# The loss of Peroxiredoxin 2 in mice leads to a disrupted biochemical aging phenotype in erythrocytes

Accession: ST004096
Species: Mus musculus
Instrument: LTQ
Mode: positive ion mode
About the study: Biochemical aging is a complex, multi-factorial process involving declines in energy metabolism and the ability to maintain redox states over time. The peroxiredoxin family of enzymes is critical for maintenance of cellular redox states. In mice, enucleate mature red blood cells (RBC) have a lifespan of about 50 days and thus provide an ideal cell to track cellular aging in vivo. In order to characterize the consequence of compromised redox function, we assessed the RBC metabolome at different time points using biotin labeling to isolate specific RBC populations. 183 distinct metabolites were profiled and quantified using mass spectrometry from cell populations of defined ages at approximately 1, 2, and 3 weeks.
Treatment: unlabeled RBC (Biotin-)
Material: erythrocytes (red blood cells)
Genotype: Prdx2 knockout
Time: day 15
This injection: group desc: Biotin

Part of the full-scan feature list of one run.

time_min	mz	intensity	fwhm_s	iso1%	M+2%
0.53	146.2	4.6e5	6	-	-
0.54	151.0	1.3e5	4	-	-
0.56	105.0	9.6e4	4	-	-
0.57	133.0	7.7e4	4	18	-
0.57	147.2	3.2e5	3	9	-
0.62	462.7	9.4e4	4	10	18
0.62	417.3	8.7e4	5	-	-
0.63	171.0	8.0e4	4	-	-
0.63	342.7	3.2e5	3	9	22
0.63	326.8	2.5e5	4	-	-
0.63	562.6	1.7e5	3	10	30
0.63	478.7	1.6e5	4	11	27
0.63	630.5	1.3e5	3	16	25
0.63	546.6	1.1e5	4	-	-
0.63	662.4	9.2e4	3	32	-
0.63	698.5	9.0e4	3	-	-
0.63	730.4	8.6e4	3	-	-
0.63	442.6	8.4e4	3	-	-
0.64	190.8	7.6e5	3	4	15
0.64	107.0	7.5e5	4	2	9
0.64	123.0	6.9e5	4	-	-
0.64	168.8	4.5e5	3	-	-
0.64	274.8	3.4e5	3	8	23
0.64	258.9	3.4e5	3	5	17
0.64	206.9	3.2e5	4	9	22
0.64	494.6	2.0e5	3	17	-
0.64	358.7	2.0e5	3	8	27
0.64	410.7	1.9e5	4	-	-
0.64	242.9	1.8e5	4	4	-
0.64	426.7	1.7e5	3	7	-
0.64	152.9	1.6e5	4	-	-
0.64	510.6	1.4e5	3	-	-
0.64	646.5	1.3e5	3	21	-
0.64	578.5	1.3e5	3	18	-
0.64	290.8	1.3e5	3	-	-
0.64	310.8	1.2e5	5	6	-
0.64	125.0	1.0e5	4	-	-
0.64	714.4	9.9e4	3	25	-
0.64	782.4	8.6e4	3	23	-
0.64	798.4	8.1e4	2	-	-
0.64	594.5	7.6e4	3	24	-
0.64	496.7	7.4e4	3	12	12
0.65	189.2	1.8e6	3	11	-
0.65	227.0	2.0e5	4	-	-
0.65	159.0	9.0e4	5	-	-
0.65	175.0	7.9e5	3	8	5
0.65	253.1	8.5e4	3	-	-
0.66	104.1	4.3e6	1	7	10
0.66	133.1	1.4e5	1	-	-
0.66	164.0	1.3e5	1	-	-
0.66	185.1	9.2e4	1	-	-
0.66	147.1	9.1e5	2	-	-
0.66	134.1	5.5e5	2	-	-
0.66	126.1	1.2e5	2	-	-
0.67	226.1	2.6e5	3	-	-
0.67	210.1	2.4e5	3	-	-
0.67	184.1	9.8e4	2	-	-
0.67	99.2	9.0e4	3	-	-
0.68	258.1	7.9e4	2	-	-
0.68	397.0	7.8e4	4	-	-
0.68	131.0	7.5e4	3	-	-
0.68	285.9	1.2e6	3	8	3
0.68	162.1	1.1e6	2	10	-
0.68	148.1	3.6e5	3	12	-
0.69	170.1	4.4e5	3	-	-
0.69	205.1	4.0e5	4	9	-
0.69	357.0	2.7e5	3	17	7
0.69	285.1	2.1e5	4	-	-
0.69	202.0	1.9e5	3	-	-
0.69	152.1	1.5e5	3	-	-
0.69	339.1	1.3e5	3	21	8
0.69	356.1	1.3e5	2	-	-
0.69	193.1	9.2e4	2	-	-
0.69	187.9	8.1e4	3	-	-
0.70	118.1	9.8e5	2	7	-
0.70	176.1	2.1e5	2	11	-
0.70	374.8	9.2e4	3	18	-
0.70	201.3	8.6e4	3	-	-
0.72	146.1	4.8e5	2	-	-
0.74	132.1	3.9e5	2	-	-
0.76	116.1	3.5e5	2	-	-
0.79	230.1	5.0e5	3	11	6
0.79	457.1	1.9e5	4	25	-
0.79	459.1	7.3e4	3	22	11
0.90	160.1	1.8e6	2	9	1
0.97	118.1	3.0e5	2	10	2
0.99	219.1	7.7e4	2	12	-
1.04	204.1	5.6e6	2	10	1
1.09	170.0	8.2e6	2	9	1
1.09	348.1	1.9e6	2	11	2
1.09	338.8	2.3e5	2	-	-
1.09	694.8	1.9e5	2	27	5
1.11	338.0	3.2e5	2	15	12
1.12	153.1	2.9e7	2	7	5
1.12	304.8	6.1e5	2	15	9
1.12	304.1	1.4e5	2	-	-
1.12	546.8	9.6e4	2	22	7
1.13	150.1	5.4e5	2	-	-
1.13	151.1	1.3e5	3	-	-
1.15	308.1	1.3e7	2	13	7
1.15	614.8	9.6e5	2	29	17
1.15	921.7	2.2e5	2	56	-
1.16	123.1	5.7e6	2	7	1
1.17	137.1	4.5e5	2	10	-
1.23	664.0	4.6e5	2	24	7
1.24	404.1	9.1e4	3	30	7
1.24	262.1	2.1e5	2	13	3
1.26	202.1	1.5e5	2	19	-
1.29	124.1	1.1e6	2	5	1
1.29	360.1	7.8e4	2	24	4
1.29	129.1	7.3e4	3	-	-
1.30	107.1	7.3e5	2	4	1
1.30	138.9	3.6e5	2	8	5
1.31	130.1	2.2e5	2	10	-
1.31	147.0	1.2e5	2	18	-
1.33	198.0	7.7e4	2	-	-
1.34	370.9	1.1e5	2	19	-
1.34	307.2	1.8e7	2	14	1
1.34	186.1	9.2e6	2	10	1
1.34	613.2	6.7e6	2	27	15
1.35	182.1	1.2e5	2	-	-
1.40	238.1	7.5e4	2	-	-
1.41	218.2	6.8e5	1	12	2
1.43	322.1	7.8e4	2	17	-
1.45	132.1	4.6e5	2	-	-
1.47	177.1	8.1e4	2	-	-
1.49	138.1	9.6e4	2	-	-
1.50	135.1	3.4e7	2	7	1
1.50	268.9	7.4e5	2	20	3
1.50	268.3	3.7e5	2	-	-
1.51	528.9	1.4e5	2	22	2
1.51	132.2	8.0e5	2	12	-
1.54	126.1	1.9e5	2	12	-
1.57	466.1	8.0e4	4	21	12
1.64	182.1	9.2e4	2	21	-
1.66	168.1	8.8e4	11	-	-
1.66	100.2	7.8e4	2	-	-
1.70	191.1	1.1e5	2	-	-
1.79	191.1	2.2e5	2	15	-
1.83	232.1	8.9e4	2	-	-
1.85	174.1	2.0e7	2	9	1
1.85	173.3	1.6e6	2	-	-
1.85	347.0	6.2e5	2	21	2
1.85	567.9	8.3e4	2	42	2
1.86	172.3	1.1e5	2	-	-
1.86	346.2	7.4e4	2	-	-
1.87	247.1	1.2e5	2	17	-
1.88	166.1	5.0e5	2	14	-
1.96	195.9	1.0e5	66	-	-
1.97	212.0	1.1e5	9	-	-
1.98	226.0	1.4e5	1	15	-
1.98	231.1	7.2e4	2	-	-
1.99	195.1	7.9e4	26	-	-
2.04	220.1	2.2e5	2	10	-
2.07	205.1	1.4e5	2	17	-
2.21	210.1	1.6e7	2	12	2
2.21	419.0	1.1e6	2	29	4
2.21	418.1	1.5e5	2	-	-
2.24	205.1	1.2e5	2	-	-
2.24	298.1	1.0e5	2	21	-
2.26	316.2	7.7e4	2	17	-
2.27	270.0	1.8e5	2	13	6
2.28	130.2	8.7e5	8	10	-
2.31	240.0	7.3e4	4	19	-
2.40	445.1	1.0e5	2	24	-
2.45	445.1	1.1e5	2	19	10
2.49	114.1	2.5e5	2	10	-
2.49	300.1	7.8e4	2	27	-
2.50	314.1	1.7e5	2	21	4
2.57	197.0	1.7e5	2	-	-
2.60	169.1	6.3e5	2	-	-
2.60	170.2	1.6e5	2	-	-
2.60	191.1	1.3e5	2	-	-
2.60	261.2	8.6e4	2	14	7
2.60	168.1	1.3e5	2	-	-
2.62	207.1	5.4e5	2	13	-
2.62	201.3	4.4e5	2	-	-
2.62	390.9	4.2e5	2	25	6
2.62	185.1	9.6e6	2	10	1
2.62	368.8	2.2e6	2	16	-
2.62	201.9	2.0e6	2	10	-
2.62	368.0	5.2e5	2	-	-
2.62	385.4	2.8e5	2	15	2
2.63	390.3	1.6e5	2	-	-
2.63	457.1	1.1e5	2	-	-
2.68	344.1	8.4e4	2	17	-
2.69	358.1	1.6e5	2	19	4
2.70	195.9	9.2e4	6	-	-
2.74	398.7	8.6e5	2	27	-
2.74	593.2	1.2e5	3	-	-
2.74	402.7	1.1e5	2	15	-
2.74	200.0	4.0e7	2	11	-
2.74	202.0	1.2e7	2	11	1
2.74	400.8	3.4e5	2	37	-
2.74	593.8	1.8e5	2	49	-
2.74	398.1	1.6e5	2	-	-
2.74	595.7	7.7e4	2	36	20
2.79	167.0	7.4e4	10	-	-
2.85	388.2	9.2e4	2	19	-
2.86	402.2	1.5e5	2	21	6
2.95	244.0	9.9e6	2	17	-
2.95	246.0	8.8e6	2	11	1
2.95	488.6	1.8e5	1	33	-
2.95	486.5	1.0e5	2	-	-
2.95	490.6	8.5e4	2	15	-
2.99	195.9	1.5e5	12	-	-
2.99	197.1	1.2e5	2	-	-
2.99	432.2	9.4e4	2	23	5
3.01	446.1	1.0e5	2	22	4
3.11	299.1	7.4e5	2	18	11
3.13	490.2	9.1e4	2	24	4
3.18	234.0	1.1e7	3	11	2
3.18	217.1	4.8e6	2	11	2
3.18	454.8	9.5e5	2	22	5
3.18	239.1	6.5e5	3	12	-
3.18	449.6	4.7e5	3	14	5
3.18	275.9	8.3e4	3	-	-
3.18	449.2	3.3e5	2	-	-
3.24	442.1	1.0e5	3	38	13
3.24	534.2	7.2e4	2	28	10
3.26	327.0	3.0e5	2	15	13
3.40	173.0	8.8e4	11	-	-
3.41	151.1	1.1e6	2	19	3
3.54	446.9	7.8e4	3	-	-
3.55	199.0	3.9e6	2	16	2
3.55	182.2	1.5e6	2	17	2
3.55	204.1	5.3e5	3	16	-
3.55	377.8	1.0e5	3	38	26
3.56	197.9	1.3e7	2	-	-
3.56	181.1	5.4e6	2	-	-
3.56	203.1	1.8e6	2	-	-
3.56	136.2	1.9e5	4	13	-
3.56	445.9	1.3e5	3	-	-
3.56	382.9	1.2e5	3	-	-
3.56	360.7	9.7e4	2	-	-
3.56	579.0	8.6e4	2	-	-
3.56	315.0	7.3e4	2	-	-
3.56	180.2	8.5e5	2	-	-
3.56	135.1	6.9e5	4	-	-
3.56	423.2	1.0e5	2	44	-
3.56	179.2	9.9e4	2	-	-
3.57	202.1	2.1e5	2	-	-
3.57	444.8	7.5e4	2	-	-
3.58	464.0	7.8e4	3	28	12
3.61	322.1	7.7e4	2	-	-
3.64	173.0	1.2e5	85	-	-
3.65	463.9	7.9e4	2	23	-
3.77	316.0	1.4e5	2	16	8
3.79	150.1	1.4e5	6	-	-
3.82	254.0	1.1e5	2	24	22
3.91	361.1	1.3e5	2	19	7
3.92	206.1	9.8e4	2	-	-
3.94	288.2	1.6e6	2	17	2
4.11	394.5	9.1e4	10	-	-
4.16	342.1	1.5e5	2	22	7
4.18	213.0	4.0e5	2	16	-
4.18	254.0	9.3e4	2	-	-
4.18	212.0	1.4e6	2	-	-
4.18	195.1	2.8e5	2	-	-
4.18	217.1	1.1e5	2	-	-
4.21	278.2	1.0e7	2	20	3
4.21	590.9	9.1e4	2	34	-
4.24	450.1	7.0e5	2	22	4
4.24	455.2	5.5e5	2	20	4
4.27	666.2	1.0e5	2	34	12
4.29	394.5	7.9e4	4	-	-
4.52	470.1	2.0e6	2	24	5
4.52	475.2	6.8e5	2	21	5
4.52	453.2	1.1e5	2	32	13
4.53	394.4	1.5e5	3	-	-
4.57	227.0	3.0e5	2	15	-
4.57	225.3	1.3e5	2	-	-
4.57	231.1	8.4e4	2	-	-
4.58	226.0	9.6e5	2	-	-
4.58	209.1	1.4e5	2	-	-
4.58	268.0	7.2e4	2	-	-
4.59	490.0	7.9e5	2	27	5
4.59	316.3	2.5e5	2	21	-
4.59	390.0	1.7e5	2	-	-
4.59	495.1	1.4e5	2	32	6
4.60	514.1	9.1e5	2	29	9
4.60	389.1	1.6e5	2	-	-
4.60	391.0	9.2e4	2	28	23
4.60	388.2	8.2e4	2	-	-
4.61	394.5	1.1e5	2	-	-
4.62	333.0	8.6e4	2	34	23
4.63	330.9	2.5e5	2	-	-
4.63	332.0	1.5e5	2	-	-
4.63	314.2	1.0e5	2	-	-
4.63	426.1	9.1e4	2	20	12
4.63	268.2	8.4e4	2	-	-
4.63	336.2	7.5e4	2	-	-
4.65	615.2	4.9e5	2	41	10
4.68	223.0	3.3e5	2	19	-
4.68	672.0	7.6e4	2	39	-
4.72	576.5	1.1e5	2	-	-
4.72	716.2	8.0e4	2	-	-
4.73	585.4	1.6e5	2	61	29
4.73	727.1	9.2e4	1	47	18
4.73	440.2	7.4e4	3	27	-
4.73	594.2	1.7e5	2	47	-
4.73	738.3	1.2e5	2	-	-
4.73	394.5	7.4e4	4	-	-
4.74	603.1	2.0e5	2	56	-
4.74	749.2	9.0e4	2	65	-
4.74	596.1	8.1e4	2	-	-
4.75	612.7	1.7e5	2	56	16
4.75	605.0	9.1e4	2	29	-
4.75	608.3	7.6e4	2	-	-
4.75	484.2	7.5e4	2	36	9
4.75	620.6	3.6e5	2	56	30
4.75	611.8	2.5e5	2	-	-
4.76	782.3	9.9e4	2	44	-
4.77	629.5	2.9e5	2	53	-
4.77	639.1	2.3e5	2	61	17
4.77	626.0	1.2e5	2	-	-
4.77	631.3	1.1e5	2	34	-
4.77	634.8	1.0e5	2	-	-
4.77	528.2	7.6e4	2	54	-
4.77	647.1	3.1e5	2	65	-
4.77	638.2	3.0e5	2	-	-
4.77	793.2	1.0e5	2	67	-
4.78	649.0	1.5e5	2	19	-
4.78	815.3	1.4e5	3	63	-
4.78	643.6	1.4e5	2	-	-
4.78	652.4	1.4e5	2	-	-
4.78	804.3	1.2e5	2	51	-
4.78	543.1	9.6e4	2	-	-
4.78	171.1	8.8e4	2	-	-
4.78	645.6	7.7e4	3	-	-
4.79	664.7	4.5e5	2	-	-
4.79	557.7	2.9e5	3	-	-
4.79	656.7	2.9e5	2	-	-
4.79	655.8	2.9e5	2	-	-
4.79	657.7	2.7e5	2	16	28
4.79	661.2	1.8e5	2	47	-
4.79	550.4	1.7e5	1	50	16
4.79	826.2	1.6e5	1	65	-
4.79	549.5	1.3e5	2	-	-
4.79	556.8	1.3e5	2	-	-
4.79	158.2	9.9e4	2	-	-
4.79	817.4	7.9e4	2	-	-
4.79	674.4	3.4e5	2	63	16
4.79	665.6	3.1e5	2	58	-
4.79	564.3	3.0e5	2	-	-
4.79	565.1	2.4e5	3	-	-
4.79	670.0	1.6e5	2	21	-
4.79	837.3	1.5e5	2	-	-
4.79	838.4	1.4e5	2	47	-
4.79	561.4	1.0e5	2	52	-
4.80	682.3	6.4e5	2	21	-
4.80	579.2	6.0e5	2	-	-
4.80	571.6	4.6e5	2	48	-
4.80	673.5	3.8e5	2	-	-
4.80	678.8	2.3e5	2	-	-
4.80	848.2	1.9e5	2	-	-
4.80	569.0	1.2e5	2	43	-
4.81	691.1	4.8e5	2	-	-
4.81	699.9	4.6e5	2	66	-
4.81	586.4	3.9e5	2	-	-
4.81	692.0	3.8e5	2	56	-
4.81	859.4	2.0e5	2	63	-
4.81	684.1	1.9e5	2	28	-
4.81	587.9	1.8e5	2	-	-
4.81	696.4	1.8e5	2	32	-
4.81	689.6	1.5e5	2	-	-
4.81	583.4	1.1e5	2	42	-
4.81	244.2	1.1e5	2	-	-
4.81	686.1	9.7e4	2	-	-
4.81	854.9	9.3e4	2	25	-
4.81	677.5	8.7e4	2	-	-
4.81	680.8	7.9e4	2	-	-
4.81	616.2	1.5e6	2	43	11
4.81	708.7	4.8e5	2	52	-
4.81	587.2	3.5e5	1	43	-
4.81	594.6	3.2e5	4	49	-
4.81	705.1	2.0e5	2	39	-
4.81	870.3	1.8e5	1	71	-
4.81	256.0	1.6e5	2	21	-
4.81	881.3	1.5e5	2	-	-
4.81	578.7	1.3e5	3	-	-
4.81	695.0	1.2e5	2	-	-
4.81	591.8	1.2e5	2	-	-
4.81	702.3	9.9e4	2	-	-
4.81	583.7	9.6e4	3	-	-
4.81	576.4	9.1e4	2	-	-
4.81	698.4	8.8e4	2	-	-
4.81	581.7	7.2e4	2	-	-
4.82	717.5	4.3e5	2	-	-
4.82	718.5	4.0e5	2	51	-
4.82	593.6	3.7e5	2	-	-
4.82	601.7	3.7e5	2	49	18
4.82	601.0	3.3e5	2	-	-
4.82	594.4	3.2e5	2	48	-
4.82	615.6	3.0e5	2	-	-
4.82	727.9	2.0e5	2	-	-
4.82	614.2	1.8e5	2	-	-
4.82	598.3	1.5e5	2	50	-
4.82	883.7	1.1e5	2	-	-
4.82	892.2	1.1e5	1	76	-
